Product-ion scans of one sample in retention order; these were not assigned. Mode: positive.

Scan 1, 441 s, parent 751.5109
# ProductMz	Abund
152.0551	97
166.0813	90
168.0442	88
313.2745	124
322.8777	97
355.1801	86
358.2186	92
360.2328	181
376.2220	128
382.3268	86
398.2466	88
405.1676	92
509.0806	101
653.3002	99
717.7958	92
731.8884	92
734.4159	130
751.5128	999

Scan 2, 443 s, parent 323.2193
# ProductMz	Abund
109.1011	61
111.1164	59
137.0593	94
156.1395	60
163.1167	64
184.1645	76
189.1678	70
207.1732	93
210.1864	57
213.7563	74
234.1813	57
249.1924	64
277.1809	106
281.1640	76
294.2776	999
294.3370	66
304.2359	59
321.2386	220

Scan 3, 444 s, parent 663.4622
# ProductMz	Abund
131.0538	63
165.0852	64
199.1400	64
206.0864	71
209.1348	63
224.1103	66
227.0608	64
279.1057	60
280.1394	95
335.1302	81
348.2787	67
365.1292	68
378.2209	68
497.1394	71
509.9032	63
633.7205	63
661.4540	114
663.4611	999

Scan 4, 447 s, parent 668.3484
# ProductMz	Abund
197.1158	71
228.1007	296
334.1729	94
345.2365	76
348.2819	75
369.2400	76
445.2847	84
456.1976	264
457.1970	145
499.3783	102
548.2882	119
551.2711	88
555.2956	111
556.3003	76
569.2795	73
664.4679	94
665.4678	71
668.3498	999

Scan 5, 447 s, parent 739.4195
# ProductMz	Abund
109.0262	52
167.1499	56
224.1112	73
233.1292	65
285.1191	94
347.6952	54
350.2029	58
398.2063	89
399.2437	50
439.1137	63
497.2726	476
498.2759	56
499.2698	93
508.2776	82
546.4719	50
592.3567	93
737.4085	55
739.4216	999

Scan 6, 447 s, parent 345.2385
# ProductMz	Abund
74.0923	70
137.0934	61
161.1298	65
171.1153	84
180.9830	65
211.1367	61
232.1207	92
242.2012	62
244.1130	100
249.8117	69
274.1332	86
280.0203	84
306.2491	64
308.8285	64
326.3594	67
342.6552	81
343.1616	92
345.2395	999

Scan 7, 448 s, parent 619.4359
# ProductMz	Abund
125.8367	53
132.0857	71
139.9939	51
236.1076	47
246.1796	56
281.1578	50
296.1310	61
313.2731	48
321.1103	55
321.2389	710
322.2477	112
377.2540	52
408.2347	53
457.7597	52
487.7674	53
499.3965	47
596.2628	50
619.4340	999

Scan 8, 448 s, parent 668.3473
# ProductMz	Abund
197.1182	195
200.1068	106
215.1313	90
228.1004	229
267.1500	94
272.0946	101
287.3185	101
345.2413	137
371.2149	119
410.2035	177
410.2962	99
445.2851	164
456.1992	312
457.2062	105
548.2955	92
573.3221	135
604.7247	90
668.3499	999

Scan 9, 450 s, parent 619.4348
# ProductMz	Abund
141.1549	70
175.0274	63
209.0933	82
239.0833	73
250.1227	83
279.1190	66
286.2162	70
317.1938	66
321.2415	923
322.2414	267
323.2552	73
342.1844	63
358.2102	69
358.6699	63
378.7126	76
404.2271	73
422.2384	72
619.4374	999

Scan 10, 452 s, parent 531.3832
# ProductMz	Abund
166.0658	73
209.0883	67
224.1039	67
233.1103	63
303.2437	86
306.2177	65
315.2341	80
349.1924	102
354.2314	80
369.1901	73
380.2007	76
401.1828	65
416.6694	65
441.1346	67
511.3645	71
516.2589	94
529.3880	97
531.3851	999

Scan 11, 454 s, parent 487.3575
# ProductMz	Abund
105.0708	62
161.0922	61
194.0999	59
229.0536	68
235.1695	67
261.0562	59
276.1046	61
286.1927	64
319.2227	62
344.1422	64
351.1224	64
354.2194	59
411.2481	61
422.2589	63
457.7212	59
479.8086	62
485.1920	64
487.3606	999

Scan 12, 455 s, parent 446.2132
# ProductMz	Abund
168.0488	32
178.0689	22
210.1812	20
225.1129	20
246.9518	21
281.0880	21
298.2056	21
302.1747	20
336.2319	20
357.0627	23
414.2003	20
415.4042	20
443.3363	61
443.7484	22
444.2446	25
444.2852	20
444.3372	97
446.2179	999

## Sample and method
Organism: Cyanobacteria
Acquired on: maXis
Preparation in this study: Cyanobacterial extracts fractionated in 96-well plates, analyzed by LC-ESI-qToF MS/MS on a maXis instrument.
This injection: method: LC-ESI-qToF MS/MS, maXis
Study: Cyanobacteria
MassIVE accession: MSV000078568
